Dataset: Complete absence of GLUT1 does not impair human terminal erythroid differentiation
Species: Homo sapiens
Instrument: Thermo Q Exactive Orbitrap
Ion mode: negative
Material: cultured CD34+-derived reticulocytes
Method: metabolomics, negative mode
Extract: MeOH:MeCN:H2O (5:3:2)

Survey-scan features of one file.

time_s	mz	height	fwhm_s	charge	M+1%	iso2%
36	137.8905	1.1e5	1	-	-	-
36	262.9759	1.1e5	1	-	-	-
36	249.1088	1.0e5	1	-	-	-
36	168.0266	8.6e4	2	-	-	-
36	193.0642	8.1e4	3	-	-	-
36	125.0342	8.0e4	2	-	-	-
37	203.0196	1.6e6	1	1	5	33
37	116.9710	1.0e6	2	-	-	-
37	353.0086	3.6e5	2	-	-	-
37	344.0322	3.5e5	1	-	-	-
37	104.9523	2.7e5	2	-	-	-
37	322.0693	2.5e5	2	-	-	-
37	401.9907	2.4e5	1	-	-	-
37	146.9817	1.8e5	2	-	-	-
37	428.9380	1.8e5	1	-	-	-
37	161.9928	1.8e5	1	-	-	-
37	426.9410	1.6e5	1	-	-	-
37	218.9939	8.9e4	1	-	-	-
37	133.9790	8.6e4	1	-	-	-
37	189.0040	7.8e4	1	-	-	-
37	215.0321	1.5e7	2	1	7	33
37	295.0497	5.9e6	2	1	8	35
37	74.0231	1.0e6	2	-	-	-
37	79.9557	8.5e5	1	-	-	-
37	102.9552	7.3e5	2	-	-	-
37	118.9680	3.5e5	1	-	-	-
37	355.0056	2.5e5	1	-	-	-
37	157.1222	2.3e5	4	1	11	-
37	368.9825	1.7e5	1	-	-	-
37	275.0538	1.6e5	2	-	-	-
37	544.1750	1.4e5	1	-	-	-
37	176.0084	1.1e5	2	-	-	-
37	357.0501	1.0e5	2	-	-	-
37	299.0426	1.0e5	2	-	-	-
37	463.1006	9.1e4	1	-	-	-
37	615.0861	9.1e4	1	-	-	-
37	613.0889	8.9e4	1	-	-	-
37	255.2329	8.1e4	4	-	-	-
37	147.9948	7.7e4	1	-	-	-
37	237.0908	1.0e8	1	1	8	4
37	497.1718	2.8e6	1	1	19	7
37	88.0388	1.6e6	1	1	5	-
37	311.0239	1.3e6	2	1	9	39
37	71.0122	1.1e6	2	1	3	-
37	417.1547	1.1e6	1	1	14	-
37	101.0228	1.1e6	2	-	-	-
37	118.0495	9.3e5	2	1	5	-
37	513.1456	8.1e5	2	1	20	15
37	269.0877	7.2e5	1	-	-	-
37	238.0891	6.7e5	2	-	-	-
37	405.1422	4.8e5	1	1	15	-
37	475.1899	4.3e5	2	1	19	-
37	213.0485	4.2e5	3	1	4	-
37	227.0643	3.3e5	3	-	-	-
37	348.1208	3.3e5	1	-	-	-
37	334.1053	3.2e5	2	-	-	-
37	346.0556	2.9e5	1	-	-	-
37	555.1305	2.6e5	1	1	19	40
37	268.1035	2.4e5	1	-	-	-
37	85.0279	2.3e5	3	-	-	-
37	217.0472	2.3e5	2	-	-	-
37	325.1251	2.1e5	2	-	-	-
37	571.1044	2.0e5	2	1	20	34
37	170.0424	1.9e5	4	-	-	-
37	363.0376	1.9e5	1	-	-	-
37	239.0770	1.7e5	2	-	-	-
37	298.1138	1.6e5	1	-	-	-
37	378.1314	1.6e5	1	-	-	-
37	565.1593	1.6e5	1	1	57	-
37	186.0374	1.6e5	2	-	-	-
37	142.0108	1.5e5	4	-	-	-
37	377.0530	1.4e5	2	-	-	-
37	757.2526	1.3e5	1	-	-	-
37	773.2265	1.0e5	1	-	-	-
37	157.0106	9.1e4	2	-	-	-
37	93.9716	9.0e4	1	-	-	-
38	305.0786	4.9e6	2	-	-	-
38	319.0942	3.5e6	2	1	9	4
38	113.0229	1.2e6	2	1	6	-
38	119.0335	1.2e6	2	1	5	-
38	161.0443	1.1e6	2	-	-	-
38	321.0526	9.2e5	2	1	11	10
38	335.0684	7.6e5	2	1	11	8
38	154.0609	6.8e5	2	1	6	-
38	181.0707	6.4e5	3	1	6	-
38	225.0610	6.2e5	2	1	8	-
38	143.0336	5.8e5	2	1	8	-
38	156.0266	4.4e5	3	-	-	-
38	387.0817	3.0e5	2	1	11	7
38	131.0335	2.9e5	2	-	-	-
38	130.0607	2.6e5	2	-	-	-
38	401.0973	2.6e5	2	-	-	-
38	364.1176	2.5e5	1	-	-	-
38	540.0535	2.3e5	1	1	23	-
38	373.0660	2.3e5	2	-	-	-
38	307.0738	1.7e5	1	-	-	-
38	662.1017	1.7e5	1	1	28	-
38	259.0734	1.4e5	2	-	-	-
38	579.1745	1.3e5	1	-	-	-
38	469.0843	1.3e5	3	-	-	-
38	390.1426	1.2e5	1	-	-	-
38	403.0556	1.2e5	2	-	-	-
38	189.0871	1.2e5	2	-	-	-
38	73.0279	1.2e5	2	-	-	-
38	485.0587	1.2e5	3	-	-	-
38	581.1336	1.0e5	1	-	-	-
38	188.0199	9.6e4	2	-	-	-
38	389.0401	9.0e4	3	-	-	-
38	379.0116	8.5e4	1	-	-	-
38	595.1490	8.5e4	1	-	-	-
38	483.1003	8.2e4	2	-	-	-
38	359.1194	7.9e4	2	-	-	-
38	198.0486	9.2e4	2	-	-	-
38	212.0646	8.5e4	2	-	-	-
38	114.0545	3.5e5	1	1	5	-
39	195.0865	1.8e5	2	-	-	-
39	218.1027	1.6e5	2	-	-	-
39	138.0547	1.5e5	1	-	-	-
39	180.0655	1.5e5	2	-	-	-
39	129.0543	9.9e4	2	-	-	-
39	198.0875	9.0e4	2	-	-	-
42	141.0155	5.0e6	6	1	4	1
42	126.9998	4.3e6	6	1	3	1
42	112.9841	2.5e6	10	1	2	1
42	156.9896	7.3e5	6	1	4	7
42	209.0036	5.7e5	5	1	6	-
42	291.0073	4.7e5	5	1	8	2
42	142.9739	4.7e5	7	1	4	8
42	223.0194	4.6e5	5	1	6	-
42	276.9915	4.5e5	5	1	6	3
42	194.9878	4.1e5	6	1	5	-
42	262.9759	3.2e5	6	1	6	-
42	305.0229	3.1e5	5	1	8	-
42	306.9812	2.8e5	5	1	8	6
42	292.9656	2.4e5	5	1	7	8
42	388.9843	2.0e5	5	1	10	9
42	320.9968	1.9e5	5	1	8	5
42	374.9686	1.9e5	5	1	10	8
42	373.0103	1.8e5	5	1	10	-
42	358.9947	1.8e5	5	1	10	-
42	224.9777	1.5e5	6	1	6	6
42	360.9531	1.5e5	5	1	9	-
42	344.9790	1.4e5	5	1	9	14
42	210.9619	1.2e5	6	-	-	-
42	238.9935	1.2e5	5	1	10	7
42	402.9999	1.2e5	5	1	9	7
42	390.9427	1.0e5	5	1	9	-
42	404.9582	1.0e5	5	1	8	13
42	387.0260	9.8e4	5	-	-	-
42	330.9635	9.2e4	6	-	-	-
42	322.9551	8.4e4	6	-	-	-
42	456.9717	8.1e4	5	1	12	10
42	470.9872	8.0e4	5	1	12	-
42	376.9269	7.8e4	6	1	9	-
42	308.9396	7.8e4	6	-	-	-
42	99.0048	7.7e4	10	-	-	-
43	278.9498	1.9e5	7	1	8	-
43	346.9373	1.2e5	6	1	7	11
43	362.9115	7.7e4	7	-	-	-
44	180.9720	2.5e5	8	-	-	-
44	248.9601	1.9e5	7	-	-	-
44	264.9343	1.5e5	8	1	5	6
45	196.9461	9.2e4	8	-	-	-
46	128.9582	4.1e5	12	1	3	8
50	84.9891	9.0e4	20	-	-	-
58	121.0281	1.4e5	13	1	9	-
85	134.8933	1.3e5	31	-	-	-
101	359.1250	1.2e5	2	1	20	-
101	203.0819	3.6e5	2	1	12	-
102	134.0598	1.4e5	2	-	-	-
102	178.0500	8.9e4	2	-	-	-
102	157.0859	7.7e4	14	1	10	-
102	371.0594	3.2e5	2	-	-	-
102	307.1122	8.4e4	2	-	-	-
102	182.0085	8.2e4	2	-	-	-
102	306.0765	8.0e4	2	1	10	-
103	353.0489	6.9e5	2	-	-	-
103	168.9883	2.3e5	2	-	-	-
103	192.0480	1.7e5	2	1	12	-
103	167.1067	1.5e5	2	-	-	-
103	208.0609	8.1e4	2	-	-	-
103	158.9774	7.7e4	14	-	-	-
103	221.0814	3.6e5	2	-	-	-
103	171.1016	3.4e5	3	1	10	-
103	115.0750	3.2e5	3	1	7	-
103	245.1392	1.2e5	2	1	13	13
103	172.9932	9.5e4	18	1	12	-
104	173.1173	9.6e4	4	1	10	-
104	313.1195	1.2e5	4	1	20	-
104	174.9551	1.0e5	19	1	4	-
104	188.9709	9.8e4	45	1	5	-
104	185.1174	8.6e4	5	1	12	-
105	329.1428	3.3e5	2	1	18	-
105	327.1813	1.5e5	2	1	18	-
108	299.0442	3.6e5	6	-	-	-
108	121.0281	7.2e5	2	1	10	-
108	129.0907	3.4e5	3	1	8	-
108	307.0650	8.7e4	6	-	-	-
109	275.0543	2.9e5	5	1	4	42
109	443.1414	8.3e4	5	1	28	13
109	242.1758	5.0e5	2	1	13	-
109	221.1174	2.9e5	2	1	13	-
109	83.0235	1.2e5	27	-	-	-
110	239.0772	3.9e6	6	1	4	7
110	112.9842	4.4e5	9	1	2	-
110	89.0228	3.8e5	11	-	-	-
110	240.0768	2.9e5	6	1	18	6
110	126.9999	2.3e5	8	1	3	-
110	221.0664	1.4e5	6	1	6	7
110	94.9790	7.7e4	13	-	-	-
110	165.0397	2.5e6	3	1	5	7
110	285.0830	9.8e5	6	-	-	-
110	149.0083	3.1e5	3	1	3	7
110	166.0393	2.8e5	3	1	5	-
110	299.0986	2.1e5	6	1	8	6
110	211.0457	2.0e5	3	-	-	-
110	540.3306	2.0e5	5	1	30	6
110	225.0615	1.5e5	3	-	-	-
110	197.0600	1.2e5	18	1	15	-
110	421.1868	1.1e5	2	-	-	-
110	293.1793	1.0e5	2	-	-	-
111	223.0278	1.1e6	3	1	3	9
111	241.0386	2.6e5	3	-	-	-
111	224.0273	1.4e5	4	-	-	-
111	237.0911	1.0e5	14	-	-	-
112	144.0442	7.0e5	2	1	9	-
112	237.0980	8.7e4	9	-	-	-
112	136.0390	7.9e4	2	-	-	-
113	297.1527	1.8e6	2	1	17	4
113	151.0388	1.5e5	2	-	-	-
113	265.1476	5.6e6	2	1	12	4
113	339.1810	4.2e5	2	1	20	-
113	249.1493	1.9e5	2	1	17	-
113	247.1700	1.7e5	3	1	18	-
113	138.0183	1.4e5	3	-	-	-
113	333.1353	1.4e5	2	-	-	-
113	291.1600	1.3e5	2	1	18	-
113	375.1578	1.1e5	2	-	-	-
113	350.1253	7.9e4	2	-	-	-
113	221.1176	3.8e6	2	1	14	1
113	289.1056	2.1e5	2	1	14	-
113	275.1686	1.2e5	2	1	12	-
114	311.1685	5.2e6	2	1	18	4
114	531.2726	1.1e5	2	1	32	-
114	309.1723	2.6e6	2	1	12	-
114	379.1559	1.5e5	2	1	20	-
114	279.1635	1.1e5	2	1	12	-
115	353.2002	1.2e6	2	1	19	4
115	213.1489	1.3e5	3	1	12	-
115	393.1717	1.2e5	2	1	21	-
115	659.1709	1.1e5	2	1	35	-
116	325.1841	4.6e6	2	1	20	5
116	397.2262	4.9e5	2	1	18	-
116	162.0549	2.4e5	2	-	-	-
116	269.1757	2.2e5	2	1	17	-
116	421.2265	8.8e4	2	-	-	-
116	557.2881	8.6e4	2	1	29	-
116	441.2524	1.7e5	2	1	24	-
117	291.1600	9.8e4	2	-	-	-
117	407.2802	8.4e4	2	-	-	-
117	485.2788	8.4e4	2	1	24	-
117	307.1548	7.8e4	2	-	-	-
117	339.1996	3.1e6	2	1	20	4
117	599.3199	9.5e5	1	1	33	7
117	587.3586	8.0e5	2	1	35	8
117	361.1631	2.9e5	2	1	21	-
117	633.3828	1.1e5	1	-	-	-
117	609.3408	1.0e5	1	1	43	-
117	307.1947	9.7e4	1	1	16	-
117	559.3038	8.9e4	2	1	25	-
117	377.1370	8.5e4	2	1	33	-
117	293.1757	2.5e7	2	1	19	2
117	236.1049	3.6e6	2	1	13	1
117	221.1540	2.3e6	2	1	15	-
117	473.2821	1.2e6	2	1	27	6
117	337.2053	1.2e6	2	1	15	-
117	329.1523	6.2e5	2	1	19	31
117	356.1713	5.5e5	2	1	16	-
117	220.1461	5.4e5	2	-	-	-
117	524.2989	3.7e5	2	1	26	-
117	277.1806	3.6e5	2	1	18	-
117	117.9272	1.9e5	20	-	-	-
117	209.1539	1.7e5	2	1	14	-
117	393.1011	1.7e5	2	1	29	-
117	378.1531	1.0e5	2	-	-	-
117	114.9326	9.8e4	14	-	-	-
117	603.3537	7.7e4	2	1	29	-
118	309.1706	1.6e6	2	1	20	2
118	217.0863	1.3e6	2	1	14	-
118	381.2314	4.4e5	2	1	19	-
118	317.1788	2.3e5	2	1	15	-
118	387.2862	9.3e4	2	1	20	-
118	297.0468	6.0e5	2	-	-	-
118	425.2577	1.7e5	2	1	20	-
118	321.2103	1.1e5	2	-	-	-
118	298.0457	1.1e5	2	-	-	-
118	299.0435	8.3e4	2	-	-	-
119	255.0790	3.3e5	2	1	12	32
119	351.0724	2.2e5	2	1	18	-
119	622.3360	1.0e5	2	1	34	-
119	365.0880	9.3e4	2	1	19	-
119	489.2771	1.3e5	2	1	34	-
119	192.0657	7.8e4	2	-	-	-
120	143.1064	6.4e6	2	1	8	-
120	473.4027	1.1e5	2	1	36	-
120	239.0591	2.8e7	2	1	1	10
120	223.0276	1.9e7	2	-	-	-
120	240.0580	3.5e6	2	1	10	5
120	224.0271	2.5e6	2	1	8	6
120	225.0246	1.8e6	2	1	3	3
120	265.1807	7.8e5	2	1	17	-
120	247.1699	3.7e5	2	1	15	-
120	91.0206	2.6e5	1	-	-	-
120	149.0080	1.3e5	2	-	-	-
120	313.0784	9.0e4	2	-	-	-
120	285.0649	8.9e4	2	-	-	-
120	243.0529	8.0e4	2	-	-	-
121	249.1127	1.1e5	2	1	21	-
121	747.5658	1.8e5	9	-	-	-
121	826.5604	1.3e5	9	-	-	-
121	804.5761	1.0e5	9	1	52	16
121	802.5604	7.9e4	7	1	42	-
121	431.2201	2.5e6	2	1	23	29
121	810.5289	1.5e6	6	-	-	-
121	458.2393	1.2e6	2	1	24	3
121	812.5374	2.5e5	7	1	25	6
121	836.5443	1.5e5	6	1	41	-
121	838.5598	1.5e5	6	-	-	-
121	808.5133	1.4e5	6	-	-	-
121	834.5287	1.2e5	7	1	60	-
121	454.2733	7.9e4	7	-	-	-
121	259.1369	7.8e4	1	-	-	-
122	395.2435	2.1e7	2	1	24	4
122	197.1538	1.6e5	2	1	11	-
122	495.1690	8.6e4	1	-	-	-
122	465.3038	2.5e6	2	1	30	4
122	393.2282	4.5e5	2	1	25	-
122	241.1441	2.7e5	2	1	15	-
122	223.1333	8.5e5	2	1	14	-
122	239.1284	6.8e5	2	1	14	-
122	195.1381	3.2e5	2	1	13	-
122	453.2708	2.6e5	7	-	-	-
122	263.1650	2.5e5	2	1	19	-
122	479.3197	8.0e4	2	-	-	-
123	227.1647	9.0e4	5	1	16	-
123	249.1492	4.8e5	2	1	17	-
123	351.2173	1.6e5	2	-	-	-
124	209.1539	1.1e6	2	1	14	-
124	89.0228	1.1e5	4	-	-	-
124	242.0818	1.0e6	2	1	16	-
124	371.0656	6.1e5	2	1	26	19
124	167.0189	1.0e5	2	-	-	-
124	157.1221	4.6e6	1	1	10	-
124	211.1331	4.4e5	1	1	13	-
124	255.1960	1.2e5	2	-	-	-
124	487.4184	1.2e5	1	-	-	-
124	446.1701	8.5e4	6	-	-	-
124	309.1710	7.7e4	3	-	-	-
125	194.0812	9.3e4	2	-	-	-
125	277.1803	2.8e8	2	1	19	2
125	811.5323	8.0e5	3	-	-	-
125	685.4532	5.7e5	2	1	44	14
125	313.1574	4.0e5	2	1	20	36
125	205.1586	3.1e5	2	1	18	-
125	365.1638	2.9e5	6	1	24	-
125	117.9271	2.4e5	2	-	-	-
125	325.1844	2.2e5	2	1	27	-
125	661.3629	1.9e5	2	1	51	-
125	577.3503	1.6e5	2	1	27	-
125	291.1597	1.3e5	2	-	-	-
125	69.4204	1.2e5	2	-	-	-
125	339.1990	1.2e5	2	-	-	-
125	341.1738	1.1e5	3	-	-	-
125	217.1591	1.1e5	2	-	-	-
125	716.5235	1.0e5	3	1	35	-
125	841.5027	1.0e5	2	-	-	-
125	593.3248	9.1e4	2	1	44	-
125	751.5752	8.7e4	2	1	51	-
125	583.3849	8.0e4	2	1	61	-
125	809.5172	7.7e4	2	-	-	-
125	377.1058	9.6e5	2	1	22	-
125	817.5024	2.5e5	1	1	48	-
125	311.1678	2.0e5	2	-	-	-
125	265.1479	1.6e5	2	-	-	-
125	607.4759	1.5e5	2	1	55	-
125	233.1904	1.2e5	2	-	-	-
126	275.1651	5.3e5	2	1	20	-
126	843.5173	1.9e5	2	-	-	-
126	867.5176	1.4e5	2	-	-	-
126	393.1005	8.6e4	2	-	-	-
126	419.1510	1.8e5	3	1	22	40
126	429.2130	1.3e5	2	-	-	-
126	509.3613	1.2e5	2	1	50	36
126	225.1490	2.4e5	2	1	18	-
127	263.1650	1.4e5	2	1	16	-
127	89.0228	8.2e4	1	-	-	-
127	313.0783	1.7e7	2	1	21	14
127	91.0204	7.8e6	2	1	2	4
127	297.0468	4.3e6	2	-	-	-
127	298.0458	7.8e5	2	1	7	9
